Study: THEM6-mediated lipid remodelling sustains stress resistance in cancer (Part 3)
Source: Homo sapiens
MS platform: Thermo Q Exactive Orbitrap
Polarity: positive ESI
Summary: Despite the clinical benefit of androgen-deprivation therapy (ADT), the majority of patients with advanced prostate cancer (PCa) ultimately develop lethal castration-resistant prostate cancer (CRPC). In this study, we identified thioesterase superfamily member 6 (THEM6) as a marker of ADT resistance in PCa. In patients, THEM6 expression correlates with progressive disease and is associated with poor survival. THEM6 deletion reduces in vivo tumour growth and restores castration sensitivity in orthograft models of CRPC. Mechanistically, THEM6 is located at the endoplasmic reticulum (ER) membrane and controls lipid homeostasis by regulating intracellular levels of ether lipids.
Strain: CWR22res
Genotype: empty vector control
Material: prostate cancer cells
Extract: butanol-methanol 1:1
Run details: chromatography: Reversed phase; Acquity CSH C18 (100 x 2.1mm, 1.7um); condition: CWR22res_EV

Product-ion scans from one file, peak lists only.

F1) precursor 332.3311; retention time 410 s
[
mz:56.0127 ab:5
mz:81.0837 ab:6
mz:112.9017 ab:6
mz:149.0598 ab:32
mz:203.1280 ab:9
mz:211.7974 ab:9
mz:220.7653 ab:8
mz:259.1892 ab:8
mz:332.3302 ab:100
]

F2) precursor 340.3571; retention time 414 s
[
mz:71.4114 ab:11
mz:77.8650 ab:11
mz:174.6922 ab:13
mz:246.1552 ab:14
mz:288.1565 ab:13
mz:329.4951 ab:16
mz:340.3555 ab:100
]

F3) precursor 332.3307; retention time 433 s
[
mz:93.9594 ab:5
mz:94.8636 ab:5
mz:111.0370 ab:6
mz:127.9431 ab:6
mz:149.0592 ab:38
mz:154.0767 ab:7
mz:203.1276 ab:8
mz:280.0986 ab:5
mz:296.9874 ab:6
mz:332.3301 ab:100
]

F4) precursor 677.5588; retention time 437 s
[
mz:57.3943 ab:5
mz:58.8255 ab:4
mz:75.8379 ab:6
mz:83.5475 ab:5
mz:99.1957 ab:6
mz:120.7037 ab:6
mz:145.7843 ab:6
mz:184.0727 ab:100
]

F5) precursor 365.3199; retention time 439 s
[
mz:64.6344 ab:9
mz:67.6388 ab:10
mz:78.7027 ab:10
mz:99.2974 ab:11
mz:105.6844 ab:10
mz:140.7549 ab:10
mz:141.6685 ab:10
mz:365.3194 ab:100
]

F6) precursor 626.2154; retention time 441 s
[
mz:56.0587 ab:20
mz:98.0519 ab:21
mz:223.0628 ab:49
mz:297.0820 ab:48
mz:299.0595 ab:100
mz:402.1309 ab:22
]

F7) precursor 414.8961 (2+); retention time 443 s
[
mz:64.7332 ab:3
mz:67.5698 ab:3
mz:71.5736 ab:3
mz:120.9657 ab:100
mz:136.3956 ab:4
mz:166.9329 ab:4
mz:182.0939 ab:3
mz:218.9425 ab:23
mz:248.6062 ab:4
mz:441.7367 ab:4
]

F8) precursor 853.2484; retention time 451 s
[
mz:223.0626 ab:27
mz:299.0587 ab:34
mz:355.0676 ab:81
mz:356.0695 ab:100
mz:357.0673 ab:82
mz:358.0680 ab:42
mz:361.0250 ab:26
mz:372.1005 ab:31
mz:373.0984 ab:28
mz:430.0871 ab:26
]

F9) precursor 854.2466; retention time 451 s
[
mz:299.0604 ab:25
mz:355.0690 ab:47
mz:356.0695 ab:55
mz:357.0662 ab:100
mz:358.0694 ab:47
mz:361.0266 ab:29
mz:371.1033 ab:27
mz:373.1017 ab:29
mz:374.0984 ab:27
mz:431.0857 ab:30
]

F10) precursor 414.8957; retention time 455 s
[
mz:61.7445 ab:3
mz:62.1073 ab:3
mz:62.2467 ab:3
mz:88.7813 ab:3
mz:109.8097 ab:3
mz:120.9658 ab:100
mz:150.4242 ab:4
mz:154.4331 ab:3
mz:179.2319 ab:3
mz:218.9424 ab:9
]

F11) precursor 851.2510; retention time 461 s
[
mz:89.9023 ab:28
mz:215.8294 ab:29
mz:299.0601 ab:30
mz:355.0685 ab:100
mz:356.0694 ab:49
mz:371.1011 ab:36
mz:430.0915 ab:38
mz:528.3551 ab:35
]

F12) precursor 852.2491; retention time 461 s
[
mz:178.0608 ab:50
mz:243.9460 ab:51
mz:355.0692 ab:67
mz:357.0673 ab:100
mz:424.8951 ab:62
]

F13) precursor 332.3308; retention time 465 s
[
mz:57.3753 ab:6
mz:63.2260 ab:6
mz:85.3057 ab:6
mz:149.0593 ab:28
mz:151.7439 ab:6
mz:152.6964 ab:6
mz:195.6217 ab:6
mz:215.5901 ab:6
mz:298.5915 ab:6
mz:332.3300 ab:100
]

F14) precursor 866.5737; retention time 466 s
[
mz:64.5331 ab:16
mz:78.4717 ab:20
mz:91.2901 ab:23
mz:91.2952 ab:26
mz:450.2189 ab:24
mz:589.5188 ab:100
]

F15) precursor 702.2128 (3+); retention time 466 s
[
mz:150.6279 ab:40
mz:167.0552 ab:69
mz:172.2359 ab:34
mz:231.6796 ab:35
mz:280.3205 ab:41
mz:293.7144 ab:48
mz:475.0050 ab:100
mz:656.3805 ab:53
mz:852.7452 ab:63
mz:975.8832 ab:72
]

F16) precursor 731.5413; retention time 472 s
[
mz:54.0033 ab:4
mz:184.0728 ab:100
mz:185.0765 ab:14
mz:301.7271 ab:6
mz:391.0459 ab:6
mz:525.3136 ab:7
]

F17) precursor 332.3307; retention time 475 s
[
mz:58.0704 ab:5
mz:73.0816 ab:5
mz:97.0112 ab:5
mz:99.9850 ab:5
mz:104.9288 ab:5
mz:111.0336 ab:5
mz:149.0594 ab:33
mz:259.1898 ab:10
mz:332.3299 ab:100
]

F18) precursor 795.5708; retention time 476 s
[
mz:75.0348 ab:6
mz:184.0728 ab:100
mz:185.0765 ab:17
mz:352.1118 ab:8
mz:530.9879 ab:8
mz:543.3264 ab:8
mz:617.5917 ab:9
mz:629.4249 ab:8
]

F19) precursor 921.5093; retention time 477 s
[
mz:129.9031 ab:16
mz:327.0909 ab:22
mz:666.4760 ab:48
mz:725.5551 ab:100
]

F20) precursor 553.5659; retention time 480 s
[
mz:57.0657 ab:5
mz:86.0905 ab:5
mz:235.0270 ab:5
mz:252.2682 ab:9
mz:553.5654 ab:100
]

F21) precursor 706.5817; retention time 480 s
[
mz:86.0961 ab:1
mz:184.0728 ab:100
mz:185.0765 ab:7
mz:186.0773 ab:6
]

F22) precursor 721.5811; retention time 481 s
[
mz:54.9119 ab:5
mz:120.9949 ab:5
mz:162.1105 ab:6
mz:184.0728 ab:100
mz:209.1488 ab:6
mz:305.1771 ab:6
mz:336.1242 ab:7
mz:505.3181 ab:7
mz:579.9053 ab:9
]

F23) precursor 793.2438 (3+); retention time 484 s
[
mz:237.0782 ab:67
mz:339.2887 ab:99
mz:340.2906 ab:63
mz:355.0698 ab:83
mz:356.0693 ab:100
mz:357.0674 ab:76
mz:358.0682 ab:69
mz:361.0263 ab:57
mz:371.1013 ab:59
mz:372.1023 ab:80
]

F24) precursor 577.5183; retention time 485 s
[
mz:91.1149 ab:34
mz:151.9937 ab:38
mz:301.3310 ab:35
mz:320.7239 ab:40
mz:344.0074 ab:38
mz:538.4132 ab:40
mz:577.5132 ab:100
]

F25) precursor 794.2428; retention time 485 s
[
mz:184.0728 ab:100
mz:237.0766 ab:21
mz:239.0764 ab:29
mz:299.0591 ab:21
mz:301.0625 ab:22
mz:355.0659 ab:23
mz:357.0649 ab:45
mz:358.0670 ab:21
mz:361.0234 ab:23
mz:498.2038 ab:21
]

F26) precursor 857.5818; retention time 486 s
[
mz:124.0426 ab:13
mz:142.1375 ab:15
mz:424.9972 ab:18
mz:508.1205 ab:16
mz:578.5204 ab:92
mz:579.5203 ab:60
mz:580.1432 ab:20
mz:580.5262 ab:100
mz:625.7869 ab:17
]

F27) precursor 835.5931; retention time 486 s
[
mz:101.9624 ab:10
mz:184.0726 ab:100
mz:185.0770 ab:25
mz:186.0772 ab:22
]

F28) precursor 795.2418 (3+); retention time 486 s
[
mz:184.0724 ab:100
mz:199.0929 ab:20
mz:205.4704 ab:23
mz:333.6992 ab:23
mz:335.1992 ab:23
mz:459.0216 ab:29
mz:547.4835 ab:35
mz:704.9368 ab:35
mz:872.1412 ab:39
mz:2293.4536 ab:45
]

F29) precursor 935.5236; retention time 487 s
[
mz:69.9588 ab:14
mz:101.9034 ab:19
mz:120.0810 ab:16
mz:371.7249 ab:19
mz:420.7640 ab:18
mz:436.4512 ab:19
mz:516.2247 ab:18
mz:577.5183 ab:100
]

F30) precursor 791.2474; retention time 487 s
[
mz:184.0728 ab:100
mz:237.0782 ab:62
mz:238.0791 ab:23
mz:299.0601 ab:49
mz:355.0687 ab:78
mz:356.0684 ab:69
mz:359.0267 ab:31
mz:360.0284 ab:41
mz:371.1028 ab:39
mz:430.0863 ab:34
]

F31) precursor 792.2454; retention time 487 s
[
mz:184.0738 ab:72
mz:237.0783 ab:48
mz:238.0792 ab:42
mz:299.0612 ab:60
mz:339.2888 ab:71
mz:355.0682 ab:100
mz:356.0706 ab:64
mz:357.0684 ab:53
mz:359.0273 ab:47
mz:431.0857 ab:41
]

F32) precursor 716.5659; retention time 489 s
[
mz:184.0732 ab:100
mz:264.2679 ab:53
mz:272.2553 ab:13
mz:286.2157 ab:14
mz:437.6709 ab:13
mz:469.3097 ab:13
mz:518.4906 ab:52
mz:536.4997 ab:33
mz:553.6409 ab:14
mz:698.5465 ab:23
]

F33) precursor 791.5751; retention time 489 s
[
mz:184.0725 ab:100
mz:185.0765 ab:11
mz:237.0783 ab:13
mz:299.0598 ab:12
mz:355.0695 ab:24
mz:356.0706 ab:20
mz:359.0260 ab:14
mz:437.3688 ab:11
mz:491.1893 ab:11
mz:626.5310 ab:11
]

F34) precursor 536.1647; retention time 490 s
[
mz:149.0445 ab:18
mz:167.0552 ab:12
mz:239.0953 ab:6
mz:281.0501 ab:16
mz:299.0605 ab:100
mz:344.9712 ab:7
mz:359.0270 ab:10
mz:415.0352 ab:34
mz:503.1052 ab:16
mz:519.1324 ab:5
]

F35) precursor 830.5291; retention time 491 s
[
mz:68.9776 ab:4
mz:75.0503 ab:3
mz:184.0728 ab:100
mz:274.1312 ab:4
mz:634.6995 ab:5
mz:732.5505 ab:24
mz:767.9396 ab:5
]

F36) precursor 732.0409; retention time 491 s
[
mz:86.0960 ab:1
mz:184.0727 ab:100
]

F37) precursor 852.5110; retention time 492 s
[
mz:146.9810 ab:39
mz:390.4307 ab:21
mz:393.3611 ab:17
mz:549.4893 ab:22
mz:571.4648 ab:32
mz:589.0156 ab:20
mz:661.4996 ab:25
mz:695.4558 ab:50
mz:754.5302 ab:100
mz:828.5065 ab:20
]

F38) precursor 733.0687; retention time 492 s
[
mz:86.0963 ab:1
mz:184.0728 ab:100
mz:185.0762 ab:10
]

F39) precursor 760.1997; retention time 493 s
[
mz:86.0962 ab:2
mz:184.0728 ab:100
mz:185.0764 ab:24
mz:186.0772 ab:10
mz:223.0623 ab:3
mz:285.0075 ab:1
mz:299.0600 ab:2
mz:355.0681 ab:7
mz:371.0995 ab:3
mz:429.0828 ab:2
]

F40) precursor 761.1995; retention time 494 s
[
mz:184.0728 ab:100
mz:185.0763 ab:32
mz:186.0775 ab:23
mz:223.0625 ab:9
mz:299.0600 ab:10
mz:355.0678 ab:22
mz:356.0689 ab:21
mz:371.0971 ab:8
mz:429.0843 ab:8
mz:672.1122 ab:6
]

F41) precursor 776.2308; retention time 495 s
[
mz:91.0571 ab:5
mz:167.0547 ab:8
mz:184.0726 ab:100
mz:239.0939 ab:10
mz:355.0670 ab:5
mz:359.0271 ab:6
mz:475.0023 ab:12
mz:563.0689 ab:5
mz:576.4899 ab:5
mz:732.5475 ab:13
]

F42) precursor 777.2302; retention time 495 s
[
mz:184.0728 ab:100
mz:185.0759 ab:10
mz:239.0946 ab:13
mz:262.1813 ab:8
mz:290.1611 ab:7
mz:295.1566 ab:9
mz:316.8398 ab:9
mz:458.9249 ab:10
]

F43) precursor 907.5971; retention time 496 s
[
mz:136.0996 ab:29
mz:220.2309 ab:28
mz:342.3079 ab:47
mz:447.4976 ab:29
mz:534.7063 ab:35
mz:575.5859 ab:31
mz:581.3826 ab:29
mz:629.5423 ab:41
mz:630.5385 ab:100
]

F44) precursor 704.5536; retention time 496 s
[
mz:181.9455 ab:2
mz:182.9666 ab:2
mz:184.0728 ab:100
mz:185.0758 ab:4
mz:189.2374 ab:2
mz:257.8710 ab:2
mz:351.4367 ab:2
mz:392.0753 ab:2
mz:704.5566 ab:5
]

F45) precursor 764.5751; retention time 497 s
[
mz:184.0726 ab:84
mz:236.1084 ab:7
mz:464.3519 ab:8
mz:578.5157 ab:13
mz:579.5244 ab:58
mz:623.5013 ab:100
mz:764.5821 ab:11
]

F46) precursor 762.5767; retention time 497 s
[
mz:81.0698 ab:2
mz:83.0851 ab:2
mz:97.1008 ab:3
mz:109.1009 ab:3
mz:184.0723 ab:9
mz:185.0767 ab:6
mz:186.0766 ab:6
mz:237.2214 ab:2
mz:352.2841 ab:2
mz:577.5173 ab:100
]

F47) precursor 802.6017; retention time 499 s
[
mz:184.0727 ab:100
mz:229.0647 ab:8
mz:244.8893 ab:8
mz:310.0254 ab:11
mz:313.0817 ab:9
mz:370.0114 ab:10
mz:436.1451 ab:8
mz:475.2241 ab:9
mz:544.5543 ab:9
mz:758.5556 ab:16
]

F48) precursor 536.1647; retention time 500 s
[
mz:149.0446 ab:16
mz:167.0549 ab:18
mz:262.2519 ab:64
mz:280.2628 ab:8
mz:281.0483 ab:20
mz:299.0605 ab:100
mz:359.0276 ab:9
mz:415.0342 ab:28
mz:503.1072 ab:16
mz:518.4876 ab:14
]

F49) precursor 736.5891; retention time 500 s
[
mz:72.9417 ab:3
mz:128.0598 ab:3
mz:184.0726 ab:100
mz:185.0762 ab:10
mz:186.0775 ab:13
mz:238.7626 ab:4
mz:349.2052 ab:4
mz:445.1389 ab:3
mz:520.6405 ab:5
mz:549.5986 ab:4
]

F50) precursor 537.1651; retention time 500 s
[
mz:167.0554 ab:20
mz:168.0567 ab:15
mz:262.2513 ab:57
mz:263.2545 ab:42
mz:281.0494 ab:22
mz:299.0601 ab:86
mz:300.0611 ab:100
mz:416.0335 ab:58
mz:504.1063 ab:32
mz:519.4956 ab:22
]

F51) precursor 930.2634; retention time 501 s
[
mz:355.0662 ab:17
mz:357.0656 ab:17
mz:358.0663 ab:13
mz:359.0251 ab:13
mz:359.0647 ab:14
mz:361.0246 ab:13
mz:583.2588 ab:10
mz:653.5474 ab:100
mz:699.5968 ab:10
mz:753.2871 ab:11
]

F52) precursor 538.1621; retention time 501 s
[
mz:115.8919 ab:20
mz:123.0154 ab:21
mz:167.0554 ab:27
mz:272.1399 ab:28
mz:288.2209 ab:23
mz:299.0613 ab:100
mz:300.0621 ab:66
mz:301.0591 ab:100
mz:417.0323 ab:60
mz:505.1031 ab:37
]

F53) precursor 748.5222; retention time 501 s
[
mz:56.0600 ab:15
mz:79.9170 ab:19
mz:81.0694 ab:19
mz:184.0729 ab:100
mz:305.9868 ab:19
mz:359.2581 ab:95
mz:651.4772 ab:20
]

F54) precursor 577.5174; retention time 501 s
[
mz:174.0539 ab:51
mz:258.8654 ab:44
mz:264.0441 ab:41
mz:264.8887 ab:51
mz:485.4317 ab:44
mz:561.5591 ab:55
mz:577.5121 ab:100
]

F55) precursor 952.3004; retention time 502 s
[
mz:66.8664 ab:71
mz:91.2953 ab:100
mz:125.8191 ab:72
mz:135.3398 ab:78
mz:153.5976 ab:84
mz:153.9849 ab:73
mz:160.2749 ab:76
mz:180.3006 ab:79
mz:278.4164 ab:75
mz:809.8152 ab:94
]

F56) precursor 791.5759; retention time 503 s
[
mz:104.1069 ab:2
mz:184.0727 ab:100
mz:185.0762 ab:14
mz:292.6868 ab:2
mz:502.5904 ab:2
mz:570.1055 ab:2
mz:606.5417 ab:4
mz:639.3928 ab:2
mz:650.5214 ab:34
mz:791.5690 ab:6
]

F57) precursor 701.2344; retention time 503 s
[
mz:223.0628 ab:18
mz:264.2671 ab:100
mz:265.2706 ab:85
mz:355.0695 ab:56
mz:356.0698 ab:56
mz:371.0982 ab:17
mz:372.0984 ab:24
mz:503.4981 ab:19
mz:521.5096 ab:61
mz:683.5593 ab:34
]

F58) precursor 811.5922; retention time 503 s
[
mz:57.0081 ab:9
mz:184.0726 ab:100
mz:185.0760 ab:35
mz:186.0778 ab:21
mz:207.9987 ab:18
mz:329.2126 ab:9
mz:395.9983 ab:9
mz:480.3979 ab:10
mz:550.0894 ab:10
mz:786.5757 ab:10
]

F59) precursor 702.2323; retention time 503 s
[
mz:264.2680 ab:59
mz:265.2716 ab:54
mz:355.0687 ab:76
mz:356.0685 ab:55
mz:357.0679 ab:100
mz:359.0263 ab:44
mz:371.0992 ab:36
mz:431.0868 ab:50
mz:447.1200 ab:33
mz:522.5099 ab:29
]

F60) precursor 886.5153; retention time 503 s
[
mz:156.8734 ab:14
mz:222.7905 ab:12
mz:251.8495 ab:15
mz:283.0182 ab:22
mz:367.2726 ab:15
mz:436.3100 ab:14
mz:454.3961 ab:16
mz:603.5334 ab:100
]

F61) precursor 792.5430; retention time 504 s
[
mz:113.9987 ab:2
mz:184.0728 ab:100
mz:185.0762 ab:17
mz:186.0770 ab:6
mz:388.4108 ab:3
mz:448.5055 ab:3
mz:507.6594 ab:3
mz:651.5193 ab:8
mz:712.2343 ab:3
]

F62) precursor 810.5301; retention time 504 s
[
mz:70.9546 ab:2
mz:75.9964 ab:2
mz:184.0727 ab:100
mz:185.0766 ab:21
mz:186.0771 ab:10
mz:207.9970 ab:14
mz:249.8180 ab:2
mz:389.7082 ab:3
mz:721.9738 ab:2
]

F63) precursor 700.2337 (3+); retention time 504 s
[
mz:264.2674 ab:100
mz:299.0600 ab:22
mz:355.0683 ab:93
mz:359.0280 ab:26
mz:371.1002 ab:83
mz:429.0881 ab:31
mz:445.1180 ab:31
mz:502.4973 ab:40
mz:520.5070 ab:79
mz:682.5582 ab:77
]

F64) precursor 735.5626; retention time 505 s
[
mz:79.0174 ab:7
mz:138.8533 ab:8
mz:184.0729 ab:100
mz:185.0767 ab:39
mz:186.0770 ab:39
mz:324.2109 ab:8
mz:340.8351 ab:8
mz:402.3437 ab:10
mz:402.8918 ab:9
mz:735.5518 ab:14
]

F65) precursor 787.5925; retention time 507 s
[
mz:62.9280 ab:8
mz:71.0147 ab:8
mz:140.8336 ab:12
mz:142.9207 ab:9
mz:184.0726 ab:100
mz:185.0767 ab:30
mz:186.0777 ab:18
mz:409.3178 ab:12
mz:576.8723 ab:10
]

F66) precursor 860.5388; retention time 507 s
[
mz:141.0191 ab:34
mz:178.1305 ab:36
mz:207.9974 ab:100
mz:328.9047 ab:41
mz:367.9897 ab:40
mz:577.5097 ab:56
mz:648.2113 ab:40
mz:655.3713 ab:42
mz:773.0240 ab:43
]

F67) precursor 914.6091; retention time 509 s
[
mz:85.1005 ab:41
mz:110.0651 ab:25
mz:194.9017 ab:30
mz:266.1277 ab:29
mz:283.7712 ab:28
mz:286.2728 ab:28
mz:415.9099 ab:28
mz:492.1230 ab:28
mz:637.5503 ab:100
mz:819.5837 ab:42
]

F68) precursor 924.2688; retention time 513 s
[
mz:258.0443 ab:66
mz:258.8550 ab:76
mz:273.7367 ab:78
mz:355.0686 ab:92
mz:366.3670 ab:77
mz:371.0989 ab:100
mz:400.7169 ab:78
mz:412.3319 ab:75
mz:802.3953 ab:79
]

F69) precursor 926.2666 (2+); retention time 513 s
[
mz:151.5259 ab:42
mz:174.1015 ab:54
mz:185.3506 ab:53
mz:218.2171 ab:50
mz:250.1939 ab:56
mz:319.0684 ab:55
mz:355.0698 ab:67
mz:368.7345 ab:61
mz:653.4273 ab:83
mz:1127.4893 ab:100
]

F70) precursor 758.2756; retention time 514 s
[
mz:86.0961 ab:1
mz:184.0728 ab:100
]

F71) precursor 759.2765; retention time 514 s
[
mz:86.0960 ab:1
mz:184.0727 ab:100
mz:185.0762 ab:14
]

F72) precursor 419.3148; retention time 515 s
[
mz:57.0700 ab:66
mz:71.0855 ab:99
mz:85.1009 ab:48
mz:149.0226 ab:100
mz:246.1471 ab:30
mz:279.6985 ab:27
mz:347.3175 ab:27
]

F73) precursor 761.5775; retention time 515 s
[
mz:91.1094 ab:8
mz:184.0728 ab:100
mz:185.0760 ab:34
mz:186.0783 ab:24
mz:249.8418 ab:8
mz:444.3170 ab:9
mz:506.4056 ab:8
mz:523.7068 ab:9
mz:575.2242 ab:9
mz:648.2011 ab:10
]

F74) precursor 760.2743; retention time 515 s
[
mz:184.0728 ab:100
mz:185.0763 ab:22
mz:186.0770 ab:10
mz:355.0686 ab:3
mz:356.0651 ab:2
mz:357.0637 ab:3
mz:359.0269 ab:2
mz:361.0312 ab:2
mz:431.0862 ab:3
mz:536.4953 ab:1
]

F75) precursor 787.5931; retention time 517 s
[
mz:70.8778 ab:6
mz:184.0726 ab:100
mz:185.0764 ab:25
mz:186.0775 ab:22
mz:276.7285 ab:7
mz:712.4108 ab:8
]

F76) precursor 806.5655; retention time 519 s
[
mz:86.0962 ab:26
mz:123.0840 ab:23
mz:146.9812 ab:34
mz:184.0728 ab:80
mz:218.9425 ab:46
mz:396.1548 ab:27
mz:578.7077 ab:25
mz:623.4967 ab:100
mz:747.4855 ab:60
mz:806.5583 ab:72
]

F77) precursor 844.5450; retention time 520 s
[
mz:80.9343 ab:8
mz:144.0043 ab:7
mz:184.0725 ab:100
mz:746.5715 ab:17
mz:838.0776 ab:9
]

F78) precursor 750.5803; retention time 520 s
[
mz:184.0726 ab:100
mz:185.0761 ab:42
mz:186.0776 ab:44
mz:208.7915 ab:12
mz:364.2609 ab:25
mz:365.2632 ab:38
mz:385.2733 ab:41
mz:386.2758 ab:85
mz:387.2784 ab:84
mz:750.5769 ab:14
]

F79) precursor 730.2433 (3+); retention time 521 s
[
mz:184.0724 ab:44
mz:237.0780 ab:100
mz:240.9238 ab:12
mz:338.9021 ab:12
mz:566.9741 ab:11
mz:569.8568 ab:13
mz:655.6790 ab:11
mz:1380.1604 ab:14
mz:1609.7408 ab:14
mz:1853.8907 ab:16
]

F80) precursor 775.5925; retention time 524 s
[
mz:184.0728 ab:100
mz:185.0762 ab:35
mz:186.0774 ab:22
mz:385.2727 ab:30
mz:386.2758 ab:36
mz:390.2763 ab:9
mz:391.2805 ab:9
mz:634.5258 ab:4
mz:708.3976 ab:4
mz:775.5887 ab:9
]

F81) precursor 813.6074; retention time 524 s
[
mz:184.0723 ab:100
mz:185.0761 ab:44
mz:186.0789 ab:32
mz:291.1728 ab:16
mz:804.3854 ab:15
]

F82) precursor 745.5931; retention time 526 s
[
mz:151.9438 ab:3
mz:184.0728 ab:100
mz:185.0774 ab:12
mz:284.2838 ab:3
mz:429.3464 ab:4
mz:464.9419 ab:3
mz:745.5912 ab:7
]

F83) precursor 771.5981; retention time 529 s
[
mz:56.0590 ab:6
mz:184.0726 ab:100
mz:185.0763 ab:20
mz:186.0760 ab:16
mz:264.9942 ab:8
mz:312.0503 ab:7
mz:314.1842 ab:8
mz:356.0234 ab:7
mz:436.7932 ab:8
]

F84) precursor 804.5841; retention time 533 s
[
mz:76.9502 ab:3
mz:141.0795 ab:3
mz:184.0728 ab:100
mz:252.9472 ab:3
mz:804.5856 ab:6
]

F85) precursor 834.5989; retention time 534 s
[
mz:72.7824 ab:2
mz:88.8070 ab:2
mz:91.2926 ab:3
mz:96.2921 ab:2
mz:184.0727 ab:100
mz:187.2768 ab:3
mz:198.4337 ab:2
mz:411.1431 ab:3
]

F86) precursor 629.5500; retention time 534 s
[
mz:62.0313 ab:56
mz:131.1706 ab:78
mz:177.8778 ab:69
mz:290.2696 ab:88
mz:346.1540 ab:70
mz:380.0624 ab:82
mz:391.1461 ab:73
mz:393.1514 ab:67
mz:629.5472 ab:100
]

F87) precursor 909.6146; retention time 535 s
[
mz:190.0074 ab:21
mz:209.8699 ab:22
mz:210.9784 ab:26
mz:302.8878 ab:24
mz:630.5491 ab:36
mz:631.5529 ab:37
mz:632.5596 ab:100
mz:690.4977 ab:27
mz:828.2708 ab:23
mz:863.6700 ab:23
]

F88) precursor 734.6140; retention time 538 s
[
mz:86.0962 ab:1
mz:184.0728 ab:100
mz:185.0763 ab:1
]

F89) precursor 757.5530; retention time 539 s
[
mz:86.0964 ab:41
mz:101.0781 ab:18
mz:146.9808 ab:100
mz:171.8533 ab:21
mz:184.0725 ab:98
mz:388.2856 ab:19
mz:552.5037 ab:25
mz:574.4863 ab:66
mz:698.4865 ab:26
mz:757.5452 ab:80
]

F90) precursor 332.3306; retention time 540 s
[
mz:56.0545 ab:5
mz:91.0537 ab:5
mz:92.1041 ab:5
mz:98.9839 ab:4
mz:149.0593 ab:20
mz:154.1093 ab:5
mz:264.0432 ab:5
mz:332.3300 ab:100
]

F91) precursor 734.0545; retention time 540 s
[
mz:184.0727 ab:100
]

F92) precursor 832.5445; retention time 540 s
[
mz:66.0815 ab:2
mz:77.8943 ab:2
mz:86.0964 ab:2
mz:111.9255 ab:2
mz:184.0727 ab:100
mz:194.0643 ab:3
mz:202.0537 ab:3
mz:350.1888 ab:3
mz:366.6843 ab:3
mz:734.5649 ab:19
]

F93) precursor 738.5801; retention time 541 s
[
mz:56.0579 ab:4
mz:184.0727 ab:100
mz:185.0766 ab:44
mz:186.0771 ab:46
mz:187.0802 ab:12
mz:307.3713 ab:4
mz:365.1418 ab:4
mz:675.5442 ab:4
mz:727.0574 ab:4
mz:738.5699 ab:13
]

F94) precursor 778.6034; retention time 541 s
[
mz:60.0572 ab:3
mz:184.0728 ab:100
mz:409.4542 ab:4
mz:613.8923 ab:6
mz:734.5644 ab:18
]

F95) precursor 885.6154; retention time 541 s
[
mz:74.8807 ab:9
mz:222.0478 ab:9
mz:605.5460 ab:15
mz:606.5507 ab:54
mz:607.5516 ab:59
mz:608.5576 ab:100
]

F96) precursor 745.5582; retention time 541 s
[
mz:86.0961 ab:2
mz:146.9811 ab:2
mz:184.0727 ab:100
mz:185.0764 ab:13
mz:573.4801 ab:2
mz:697.4706 ab:1
mz:734.5616 ab:1
]

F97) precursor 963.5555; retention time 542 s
[
mz:108.8801 ab:12
mz:111.1243 ab:11
mz:137.1003 ab:12
mz:434.4910 ab:12
mz:477.0783 ab:13
mz:605.5499 ab:100
mz:723.0940 ab:15
mz:834.4539 ab:14
mz:893.1664 ab:16
]

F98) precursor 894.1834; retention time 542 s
[
mz:167.0544 ab:39
mz:239.0946 ab:44
mz:265.0020 ab:41
mz:286.9812 ab:36
mz:376.3444 ab:40
mz:498.5776 ab:41
mz:594.9337 ab:93
mz:617.5460 ab:100
mz:683.0022 ab:64
]

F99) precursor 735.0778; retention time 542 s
[
mz:86.0959 ab:1
mz:184.0727 ab:100
mz:185.0763 ab:11
]

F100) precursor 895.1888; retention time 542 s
[
mz:64.9884 ab:35
mz:73.0467 ab:45
mz:82.0130 ab:35
mz:434.7603 ab:48
mz:595.9299 ab:47
mz:618.5460 ab:100
]
